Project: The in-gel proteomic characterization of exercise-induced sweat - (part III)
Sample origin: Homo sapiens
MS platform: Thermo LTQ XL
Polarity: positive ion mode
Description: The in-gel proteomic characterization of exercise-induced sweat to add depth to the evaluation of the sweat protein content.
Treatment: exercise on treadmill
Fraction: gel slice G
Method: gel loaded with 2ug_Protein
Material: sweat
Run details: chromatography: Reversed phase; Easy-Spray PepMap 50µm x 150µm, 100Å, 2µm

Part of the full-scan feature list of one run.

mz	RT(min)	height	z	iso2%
394.346	53.59	1.7e3	-	-
927.484	53.84	1.2e4	-	-
961.459	53.84	5.1e3	-	-
1113.778	53.84	4.9e3	-	-
503.318	53.84	3.6e3	-	-
802.075	53.84	2.4e3	-	-
927.650	53.90	1.5e4	-	-
1113.379	53.90	8.1e3	-	-
393.297	53.90	7.3e3	-	-
1112.580	53.90	5.1e3	-	-
964.663	53.90	4.6e3	-	-
1020.502	53.90	4.1e3	-	-
1116.578	53.90	3.7e3	-	-
407.203	53.90	3.4e3	-	-
475.002	53.90	3.2e3	-	-
357.049	53.90	2.2e3	-	-
1027.511	54.00	2.8e3	-	-
1113.581	54.08	5.6e3	-	-
520.138	54.08	2.0e3	-	-
1028.013	54.08	1.1e3	-	-
927.151	54.16	4.8e3	-	-
929.981	54.16	3.1e3	3	-
432.084	54.16	2.9e3	-	-
419.994	54.16	2.8e3	-	-
815.212	54.16	2.7e3	-	-
725.162	54.16	1.7e3	-	-
1116.380	54.18	3.0e3	-	-
652.144	54.25	2.2e3	-	-
443.140	54.25	1.5e3	-	-
609.386	54.44	3.6e4	1	-
434.158	54.44	4.8e3	-	-
368.129	54.44	2.7e3	-	-
446.145	54.50	8.1e3	-	-
987.673	54.50	5.3e3	-	-
456.140	54.50	5.0e3	-	-
1116.178	54.50	5.0e3	-	-
739.344	54.50	4.3e3	-	-
582.120	54.50	3.4e3	-	-
397.207	54.50	3.4e3	-	-
985.270	54.50	3.2e3	-	-
1521.593	54.50	2.5e3	-	-
889.232	54.50	2.2e3	-	-
395.148	54.50	1.9e3	-	-
374.146	54.50	1.9e3	-	-
505.182	54.51	3.0e3	-	-
378.156	54.51	2.0e3	-	-
452.162	54.51	1.9e3	-	-
474.144	54.51	1.7e3	-	-
383.240	54.58	5.5e3	-	-
543.375	54.58	4.1e3	-	-
593.156	54.58	2.6e3	-	-
453.187	54.62	2.2e3	-	-
964.665	54.65	2.8e3	-	-
802.075	54.65	2.8e3	-	-
929.985	54.71	2.5e3	-	-
447.099	54.71	1.6e3	-	-
928.485	54.90	3.8e3	-	-
362.024	54.90	2.3e3	-	-
394.346	54.90	1.6e3	-	-
368.148	55.02	1.8e3	-	-
380.136	55.10	2.2e3	-	-
987.875	55.16	4.6e3	-	-
435.234	55.16	2.6e3	-	-
420.991	55.16	1.8e3	-	-
582.120	55.16	1.6e3	-	-
925.150	55.21	4.8e3	-	-
477.365	55.21	2.1e3	-	-
521.132	55.21	1.6e3	-	-
930.652	55.23	4.8e3	-	-
422.289	55.26	9.5e3	1	-
351.232	55.26	3.9e3	-	-
579.121	55.26	2.6e3	-	-
816.213	55.26	1.6e3	-	-
369.242	55.39	1.1e4	-	-
387.252	55.39	8.6e3	-	-
427.245	55.39	7.0e3	-	-
930.819	55.39	4.1e3	-	-
871.433	55.39	3.2e3	-	-
961.260	55.47	2.8e3	-	-
1116.580	55.47	2.8e3	-	-
984.472	55.53	2.2e3	-	-
1112.779	55.70	9.7e3	-	-
928.318	55.70	4.5e3	-	-
920.761	55.70	4.0e3	-	-
1116.378	55.70	3.6e3	-	-
447.098	55.70	1.8e3	-	-
909.456	55.70	1.8e3	-	-
1027.510	55.70	1.7e3	-	-
371.258	55.92	3.8e4	1	-
429.260	55.92	3.6e4	1	-
435.234	55.92	2.3e4	-	-
395.242	55.92	4.3e3	-	-
498.194	56.04	1.2e4	-	-
407.278	56.17	9.2e3	-	-
889.233	56.17	1.8e3	-	-
1020.001	56.29	3.4e3	-	-
353.229	56.29	3.1e3	-	-
815.213	56.29	2.3e3	-	-
890.231	56.29	2.2e3	-	-
419.994	56.29	2.2e3	-	-
